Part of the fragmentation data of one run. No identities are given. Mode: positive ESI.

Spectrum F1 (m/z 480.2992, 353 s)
tall (over 50%): 339.2885
medium (15 to 50%): 340.2913; 308.2940; 165.0913
short (up to 15%): 341.2999; 339.2430; 313.2724; 309.2995; 301.2567; 285.1029; 267.0906; 265.2511; 216.0659; 205.1206; 191.1002; 173.1274; 173.0197; 166.0964; 164.0824; 155.0085; 151.0732; 135.1156; 125.0959; 124.0774; 121.1013; 107.0816; 97.0625; 91.0481

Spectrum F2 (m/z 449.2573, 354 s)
tall (over 50%): 337.2735
medium (15 to 50%): 338.2750; 112.9980
short (up to 15%): 339.2777; 263.2380; 245.2267; 189.1656; 187.0372; 175.1477; 169.0236; 161.1300; 149.1277; 147.1164; 137.1316; 135.1152; 133.1001; 123.1129; 123.0791; 121.1012; 119.0835; 109.0993; 109.0618; 107.0837; 105.0680; 99.0771; 97.0981; 95.0844

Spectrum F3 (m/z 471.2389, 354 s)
tall (over 50%): 196.0589
medium (15 to 50%): 337.2720; 178.0500; 134.9813
short (up to 15%): 454.2987; 372.2528; 359.2542; 338.2830; 299.1519; 263.2446; 227.0107; 197.0646; 160.0379; 155.0085; 153.0445; 152.9934; 147.1115; 137.1297; 135.1170; 134.0594; 133.1022; 119.0886; 109.1005; 107.0830; 98.9828; 95.0797; 93.0686; 91.0524

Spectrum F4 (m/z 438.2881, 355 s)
tall (over 50%): 266.2836
medium (15 to 50%): 284.2926; 267.2891
short (up to 15%): 421.2858; 420.2783; 377.2680; 311.2610; 305.0989; 285.2966; 268.2909; 213.1697; 204.9780; 197.1296; 184.0785; 176.1554; 171.1101; 155.0134; 149.1283; 136.1238; 123.0809; 121.1031; 119.0836; 98.9802; 98.0981

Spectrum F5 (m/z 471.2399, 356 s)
tall (over 50%): 337.2712; 196.0593; 155.0097; 134.9805; 98.9823
medium (15 to 50%): 471.2464; 338.2733; 178.0496; 160.0426; 156.0153
short (up to 15%): 372.2560; 359.2544; 228.9759; 209.0183; 197.0574; 175.1501; 173.0158; 163.1433; 161.1258; 147.1178; 134.1019; 134.0634; 133.0996; 123.1158; 123.0778; 109.0959; 107.0848; 95.0869

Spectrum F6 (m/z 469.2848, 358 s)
tall (over 50%): 155.0093
medium (15 to 50%): 337.2737; 134.9803; 98.9828
short (up to 15%): 450.2863; 359.2572; 338.2780; 327.2930; 281.2188; 263.2389; 245.2218; 209.0813; 209.0191; 196.0585; 193.1165; 178.0504; 173.0228; 161.1381; 149.0963; 147.1158; 141.1227; 133.1010; 125.0953; 121.0972; 109.0976; 107.0849; 95.0841; 93.0671

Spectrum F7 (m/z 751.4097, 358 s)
tall (over 50%): 491.2602
medium (15 to 50%): 502.2347; 501.2415; 492.2679; 420.2807; 419.2743; 307.2276; 283.1526; 104.1047
short (up to 15%): 469.2495; 426.2332; 416.3214; 379.1777; 195.0966; 149.1011; 133.0962; 108.0906

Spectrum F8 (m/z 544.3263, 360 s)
tall (over 50%): 485.2641
medium (15 to 50%): 486.2671; 339.2903; 146.9803; 104.1059
short (up to 15%): 504.3470; 487.2689; 475.2166; 441.2341; 340.2921; 105.1073

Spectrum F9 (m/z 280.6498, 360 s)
tall (over 50%): 216.9791; 184.0729
medium (15 to 50%): 198.9666; 190.9621; 180.9574; 172.9527; 162.9456; 149.0116; 136.9307; 124.9980; 112.9897; 104.1053
short (up to 15%): 228.9786; 210.9650; 192.9595; 185.0788; 165.0336; 163.0138; 154.9405; 149.1351; 139.0332; 135.9216; 135.1159; 130.9979; 118.9172; 107.0809; 106.9913; 86.0958

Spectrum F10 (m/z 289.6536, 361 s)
tall (over 50%): 256.0040; 214.9432; 184.0739
medium (15 to 50%): 272.9879; 252.9543; 188.9254; 124.9997; 121.0993; 104.1059
short (up to 15%): 274.9807; 274.0143; 270.9662; 260.0055; 257.9991; 254.0071; 240.0953; 237.9961; 233.9261; 231.9300; 212.9365; 206.9404; 200.9440; 196.9364; 178.9181; 164.9798; 133.1026; 130.9980; 95.0805

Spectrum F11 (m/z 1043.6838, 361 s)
tall (over 50%): 522.3557
medium (15 to 50%): 523.3597; 184.0725
short (up to 15%): 622.0300; 544.3362; 524.3602; 504.3428; 104.1051

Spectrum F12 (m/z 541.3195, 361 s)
tall (over 50%): 485.2626; 104.1056
medium (15 to 50%): 504.3437; 339.2892; 146.9819; 144.0796
short (up to 15%): 505.3570; 505.2790; 504.2866; 486.2689; 475.2123; 445.2036; 441.2387; 408.3063; 380.3195; 379.3150; 340.2934; 339.2120; 321.2015; 240.1004; 216.9791; 185.0767; 184.0728; 180.9588; 176.9901; 149.1290; 145.0838; 86.0946

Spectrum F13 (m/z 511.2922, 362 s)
tall (over 50%): 339.2889
medium (15 to 50%): 340.2910
short (up to 15%): 367.1808; 349.1683; 341.2984; 339.2211; 265.2551; 247.2403; 247.0531; 184.0697; 173.0202; 155.0081; 149.1347; 135.1124; 121.0991; 111.1173; 109.0987; 98.9827; 97.0982; 95.0850

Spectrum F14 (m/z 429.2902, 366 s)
tall (over 50%): 411.2897
medium (15 to 50%): 412.2898; 393.2805; 315.2310; 285.1842; 279.2079; 267.1742; 229.1583; 203.1427; 187.1473; 185.1316; 181.1219; 173.0964; 169.0245; 165.1231
short (up to 15%): 394.2844; 297.2167; 249.1643; 243.1727; 225.1637; 211.1499; 173.1330; 159.1128; 147.0801; 121.0639; 112.9986; 107.0852; 93.0684

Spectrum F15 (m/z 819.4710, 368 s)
tall (over 50%): 817.4772; 491.2623
medium (15 to 50%): 816.4497; 640.4499; 622.0276; 492.2619; 463.1465; 419.2792; 391.2510; 335.2596
short (up to 15%): 817.6460; 816.6305; 658.4537; 569.2682; 506.2768; 451.3316; 387.1895; 369.2016; 301.0992; 195.1003; 174.1283

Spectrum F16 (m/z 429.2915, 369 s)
tall (over 50%): 411.2892; 267.1725; 229.1586
medium (15 to 50%): 412.2933; 393.2787; 295.2039; 285.1820; 211.1479; 203.1413; 201.1633; 199.1476; 185.1315; 181.1210; 173.1302; 173.0943; 169.1006; 169.0265; 165.1271; 161.1299; 159.1169; 159.0791; 157.1010; 147.1148; 145.1009; 133.0993; 121.0638; 111.0779; 109.1000

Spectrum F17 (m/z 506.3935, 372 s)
tall (over 50%): 104.1040
medium (15 to 50%): 132.1038
short (up to 15%): 378.2078; 363.2230; 263.0827; 248.1010; 209.0834; 186.9664; 133.1054

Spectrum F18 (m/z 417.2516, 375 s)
tall (over 50%): 415.2434; 357.2390; 337.2003; 313.2186; 119.0836
medium (15 to 50%): 414.3265; 401.2670; 360.2437; 355.2104; 351.3781; 351.1838; 341.1807; 317.2519; 316.2259; 315.2292; 287.0908; 273.2162; 269.1057; 213.0512; 198.0258; 191.1410; 157.0966; 147.1175; 137.0574; 133.0603; 107.0840

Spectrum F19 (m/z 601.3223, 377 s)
tall (over 50%): 341.3038
medium (15 to 50%): 342.3078; 155.0093
short (up to 15%): 599.3534; 343.3115; 267.2658; 267.2360; 261.0390; 221.1172; 197.1322; 185.1284; 173.1310; 173.0221; 165.0901; 145.0999; 119.0836; 109.0997; 109.0262; 105.0692; 98.9824; 95.0828

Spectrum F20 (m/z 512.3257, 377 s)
tall (over 50%): 184.0737
medium (15 to 50%): 136.0399
short (up to 15%): 510.3502; 494.3242; 367.1773; 356.2892; 341.2820; 339.2890; 323.2705; 318.1642; 316.1520; 283.2664; 247.0956; 236.0594; 231.1702; 217.1957; 197.1648; 191.1868; 189.1617; 185.0758; 167.0236; 162.1330; 161.1322; 154.0460; 135.1153; 108.0370; 104.1050; 93.0701

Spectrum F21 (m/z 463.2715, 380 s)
tall (over 50%): 337.2729
medium (15 to 50%): 338.2765; 98.9824
short (up to 15%): 339.2804; 263.2383; 245.2261; 201.0525; 189.1633; 183.0412; 175.1473; 161.1299; 155.0088; 149.0960; 147.1140; 137.1297; 135.1163; 133.1005; 127.0141; 123.1149; 121.0997; 119.0844; 111.0795; 109.1000; 107.0833; 105.0687; 95.0840; 93.0694; 81.0664

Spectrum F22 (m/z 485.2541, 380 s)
tall (over 50%): 337.2731; 148.9963
medium (15 to 50%): 338.2758
short (up to 15%): 468.2696; 377.2574; 359.2538; 339.2776; 337.2072; 293.1884; 286.0967; 275.0211; 223.0325; 187.0373; 179.1396; 176.9962; 175.1454; 149.9982; 147.1178; 137.1300; 133.0958; 123.1100; 121.0966; 119.0934; 105.0684; 97.0966; 95.0824; 91.0514; 79.0518

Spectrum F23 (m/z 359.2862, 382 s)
tall (over 50%): 149.1311; 135.1156; 121.0998; 107.0836
medium (15 to 50%): 341.2787; 231.1697; 209.1557; 201.1620; 195.1384; 189.1668; 187.1468; 181.1229; 177.1280; 163.1472; 163.1153; 161.1295; 149.0984; 147.1152; 145.0988; 133.0987; 109.1010; 105.0680; 95.0836; 93.0690; 91.0537
short (up to 15%): 227.1744; 159.1142; 151.1077

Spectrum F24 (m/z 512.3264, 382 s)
tall (over 50%): 494.3255; 341.2830; 323.2746; 236.0936; 218.0789; 184.0719; 177.1245; 154.0471; 149.1313; 136.0377; 135.1160
medium (15 to 50%): 495.3314; 318.1711; 262.1038; 250.1054; 245.1889; 231.1757; 217.1933; 215.1816; 213.1617; 203.1760; 201.1637; 187.1461; 175.1468; 163.1462; 161.1337; 159.1172; 145.0961

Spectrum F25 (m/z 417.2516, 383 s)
tall (over 50%): 370.3124; 357.2412; 339.2270; 315.2247
medium (15 to 50%): 371.3168; 359.2888; 358.2307; 340.2191; 316.2271; 255.2125; 213.1609; 192.9228; 187.1501; 177.0906; 163.0787; 161.1304; 137.0599; 135.1177; 133.0994; 121.1020; 109.0981; 95.0821
short (up to 15%): 398.3347; 356.3269; 246.2310; 215.1775; 199.1499; 167.1099

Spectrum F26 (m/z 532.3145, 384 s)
tall (over 50%): 372.2524
medium (15 to 50%): 373.2583; 354.2433; 242.1174
short (up to 15%): 433.2613; 355.2418; 354.2027; 326.2497; 315.0792; 277.2123; 271.1325; 264.0855; 260.1299; 246.0781; 242.1567; 236.1116; 219.2103; 216.1379; 211.1032; 207.0832; 192.0671; 166.0476; 154.0490; 149.1295; 136.0383; 135.1176; 134.0573; 107.0830

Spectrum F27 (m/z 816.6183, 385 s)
tall (over 50%): 255.2106
medium (15 to 50%): 799.6503; 798.6160; 517.2030; 501.2214; 473.1932; 401.2960; 383.2832; 373.1966; 335.1655; 256.2145; 239.2356; 218.9912; 161.1321; 114.0887; 109.1014
short (up to 15%): 673.4825; 533.2809; 508.2523; 505.2318; 501.3512; 341.2783; 337.2781; 273.2201; 257.0141; 240.2381; 147.1141; 127.0359

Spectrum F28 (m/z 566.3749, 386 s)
tall (over 50%): 165.0900
medium (15 to 50%): 427.3568; 166.0933
short (up to 15%): 428.3575; 371.2892; 205.1204; 191.1038; 177.0908; 151.0740; 137.0944; 111.1158

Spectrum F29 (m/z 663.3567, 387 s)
tall (over 50%): 491.2608; 413.1748
medium (15 to 50%): 622.0375; 492.2661; 414.1880; 379.0247; 366.2197; 349.2419; 337.2729; 337.2041; 319.1873; 291.1572; 279.1516; 269.1226; 247.0828; 235.1357; 195.1026; 149.0978; 110.1021

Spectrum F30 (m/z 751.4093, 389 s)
tall (over 50%): 473.2021
medium (15 to 50%): 749.4071; 520.2878; 519.2892; 491.2516; 479.5068; 474.1980; 458.3353; 417.2663; 361.2340; 357.2520; 355.2169; 353.1632; 345.1747; 337.2697; 336.2600; 311.2522; 259.0811; 255.1177; 209.0807; 201.0370; 177.0520; 173.1287
short (up to 15%): 212.0618; 137.0241

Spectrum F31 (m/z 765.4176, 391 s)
tall (over 50%): 663.3669; 491.2611
medium (15 to 50%): 763.4288; 664.3621; 515.2510; 507.2429; 505.3870; 492.2713; 452.6770; 445.2928; 437.2536; 423.3009; 406.2390; 387.0974; 313.2702; 222.0487; 219.0039; 184.0708; 134.1022; 109.1041; 98.0952

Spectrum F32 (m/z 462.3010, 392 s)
tall (over 50%): 337.2733; 183.0413; 155.0097
medium (15 to 50%): 338.2745; 338.1851; 266.1918; 201.0524; 198.1241; 127.0152; 98.9827; 95.0838
short (up to 15%): 433.1726; 406.2454; 339.1829; 334.2530; 282.1244; 270.1243; 263.2368; 245.2295; 211.1345; 175.1461; 165.0907; 147.1188; 137.1315; 133.1020; 121.0960; 109.1007; 107.0820

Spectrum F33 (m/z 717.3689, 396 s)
tall (over 50%): 491.2588; 467.1913
medium (15 to 50%): 685.2809; 657.2953; 492.2676; 468.1868; 361.1666; 249.1086; 184.0700
short (up to 15%): 644.2827; 643.2668; 625.2638; 615.2781; 569.2660; 522.2492; 505.2603; 493.2703; 470.2745; 379.1829; 343.1678; 337.2039; 255.1303; 243.0802; 231.0497; 223.0993; 185.0436; 161.1309; 101.0236

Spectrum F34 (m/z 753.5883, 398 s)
tall (over 50%): 359.2935
medium (15 to 50%): 360.2978; 341.2849
short (up to 15%): 342.2875; 324.2759; 323.2728; 277.2162; 263.2001; 249.1858; 245.2272; 235.1700; 231.2098; 223.1680; 217.1969; 209.1524; 205.1932; 205.1584; 203.1781; 195.1376; 191.1806; 189.1626; 181.1215; 177.1633; 169.1214; 163.1489; 149.1313; 135.1154; 121.0990

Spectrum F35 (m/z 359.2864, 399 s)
tall (over 50%): 149.1314; 135.1157; 121.0995; 107.0841
medium (15 to 50%): 249.1857; 195.1374; 189.1618; 187.1479; 175.1476; 163.1455; 161.1333; 147.1149; 133.1000; 123.1146; 119.0844; 109.0997; 95.0836; 93.0679
short (up to 15%): 323.2713; 263.1974; 235.1698; 203.1795; 177.1630; 177.1273; 163.1104; 159.1160; 136.1189; 105.0682

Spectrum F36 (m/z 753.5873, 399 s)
tall (over 50%): 359.2939
medium (15 to 50%): 360.2978; 341.2834
short (up to 15%): 342.2867; 324.2773; 323.2730; 277.2154; 263.2001; 249.1849; 245.2255; 237.1846; 235.1693; 223.1679; 219.1748; 217.1958; 209.1530; 205.1588; 203.1788; 195.1371; 191.1789; 189.1641; 181.1214; 177.1623; 163.1480; 151.1104; 149.1309; 135.1155; 121.0994

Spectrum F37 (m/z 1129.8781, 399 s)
tall (over 50%): 359.2938
medium (15 to 50%): 360.2971
short (up to 15%): 361.3003; 342.2883; 341.2833; 323.2728; 263.2006; 249.1849; 245.2257; 237.1830; 223.1685; 209.1517; 195.1371; 191.1787; 177.1623; 169.1216; 163.1474; 149.1316

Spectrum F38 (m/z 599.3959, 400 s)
tall (over 50%): 221.1530
medium (15 to 50%): 599.4048; 247.1708; 203.1421; 165.0901
short (up to 15%): 519.3495; 427.2843; 419.2941; 391.2610; 327.2286; 287.2000; 222.1560; 211.1452; 207.1318; 197.1328; 185.1333; 183.1150; 181.1176; 171.1159; 163.1088; 161.1302; 159.1145; 157.1002; 151.0753; 147.0803; 145.0965; 121.1004; 119.0837

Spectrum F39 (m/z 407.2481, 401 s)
tall (over 50%): 169.0244; 112.9984
medium (15 to 50%): 225.0432
short (up to 15%): 300.0605; 299.0665; 283.0301; 226.0496; 224.0672; 223.0677; 207.0219; 181.0529; 167.0517; 149.0448; 145.0973

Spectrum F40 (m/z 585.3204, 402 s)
tall (over 50%): 341.3046
medium (15 to 50%): 342.3070; 267.2665
short (up to 15%): 558.0168; 545.6315; 475.9916; 359.3181; 286.2802; 285.2787; 268.2694; 249.2576; 239.2793; 237.1066; 193.1904; 190.9978; 179.1729; 169.1970; 165.1612; 137.1301; 123.1158; 111.1161; 110.1020; 109.1001; 109.0267; 99.0748; 97.1002; 95.0843; 79.0506

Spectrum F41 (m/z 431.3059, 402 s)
tall (over 50%): 299.2380; 281.2249; 187.1488
medium (15 to 50%): 429.3185; 413.3058; 401.3510; 395.2895; 384.3248; 317.2448; 300.2405; 282.2264; 273.2162; 255.2108; 241.1964; 227.1802; 213.1648; 185.1322; 175.1097; 173.1310; 161.1324; 159.1158; 147.1151; 145.1017; 135.1160; 133.0986; 121.0994; 119.0838
short (up to 15%): 396.2960

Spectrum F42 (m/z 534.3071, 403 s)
tall (over 50%): 184.0733; 104.1055
medium (15 to 50%): 516.3058; 506.3142; 473.2802; 286.0829; 197.0759; 177.0631; 165.0898; 96.0877

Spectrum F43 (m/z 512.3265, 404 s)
tall (over 50%): 494.3254; 341.2831
medium (15 to 50%): 495.3292; 342.2866; 323.2736; 318.1697; 304.1524; 236.0915; 218.0810; 189.1633; 177.1265; 163.1471; 154.0476; 149.1317; 147.1157; 136.0384; 135.1155; 121.1001
short (up to 15%): 250.1072; 231.1720; 227.1806; 217.1945; 191.1422; 177.1626; 175.1478; 159.1168; 109.0992; 107.0835

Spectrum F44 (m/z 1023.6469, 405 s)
tall (over 50%): 512.3364; 494.3255
medium (15 to 50%): 513.3349; 495.3320; 341.2823
short (up to 15%): 623.2744; 587.3170; 514.3288; 496.3267; 358.1959; 342.2865; 323.2642; 154.0523

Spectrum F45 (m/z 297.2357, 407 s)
tall (over 50%): 147.1152; 119.0826; 105.0676
medium (15 to 50%): 153.1324; 121.0992; 109.0993; 107.0821; 95.0816; 93.0682; 91.0540
short (up to 15%): 279.2318; 243.2133; 243.1770; 201.1632; 195.1420; 181.1586; 165.1293; 163.1109; 149.0964; 148.1160; 145.1018; 141.1276; 135.1147; 133.1009; 131.0861; 109.0606; 99.0797; 81.0669

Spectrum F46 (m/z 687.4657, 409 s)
tall (over 50%): 391.2448
medium (15 to 50%): 392.2502; 319.2229
short (up to 15%): 684.4445; 622.0389; 602.0172; 393.2370; 353.1504; 331.2236; 321.2350; 320.2296; 313.2812; 237.1051; 227.1294; 189.1106; 189.0876; 184.0703; 81.0663

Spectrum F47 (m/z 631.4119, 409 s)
tall (over 50%): 353.2016
medium (15 to 50%): 319.2275
short (up to 15%): 481.1298; 371.2075; 354.2034; 353.1606; 336.1803; 335.1825; 320.2289; 313.1893; 269.1083; 263.1190; 233.0635; 221.1600; 173.1316; 123.0369; 98.9837

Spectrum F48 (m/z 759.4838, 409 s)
tall (over 50%): 391.2442
medium (15 to 50%): 392.2518; 184.0747
short (up to 15%): 759.4767; 467.1989; 463.2926; 463.2204; 431.1889; 393.2562; 331.2274; 321.2077; 281.1609; 242.9869; 235.1389; 230.1423; 217.1100; 201.1082; 192.1479; 183.0357; 179.0650; 159.1130; 159.0754; 135.1141; 107.0816

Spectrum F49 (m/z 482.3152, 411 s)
tall (over 50%): 341.3043; 187.1483
medium (15 to 50%): 342.3122; 310.3057; 233.1518; 173.1333
short (up to 15%): 480.3097; 311.3192; 247.1627; 229.0735; 217.1979; 215.1803; 205.0170; 201.1690; 191.1788; 191.1033; 188.1497; 185.1328; 174.1314; 163.1470; 161.1281; 149.1391; 147.1156; 145.0970; 144.0806; 131.0827; 123.1142; 109.0984

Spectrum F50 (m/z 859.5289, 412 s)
tall (over 50%): 859.5370
short (up to 15%): 546.0732; 529.2509; 437.2437; 421.2981; 265.1964; 200.0938

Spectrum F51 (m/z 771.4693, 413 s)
tall (over 50%): 623.4283; 474.2849; 403.2865; 401.2241; 392.2503; 391.2416; 351.2456; 337.2755; 263.1205; 211.0915; 184.0757; 149.1298
medium (15 to 50%): 607.4500; 538.2130; 251.1501

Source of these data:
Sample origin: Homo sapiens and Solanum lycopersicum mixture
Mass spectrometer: maXis
Material: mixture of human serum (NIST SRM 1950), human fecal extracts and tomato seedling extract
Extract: 70/30 methanol/water, SPE Oasis HLB
Serum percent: 0
Dataset: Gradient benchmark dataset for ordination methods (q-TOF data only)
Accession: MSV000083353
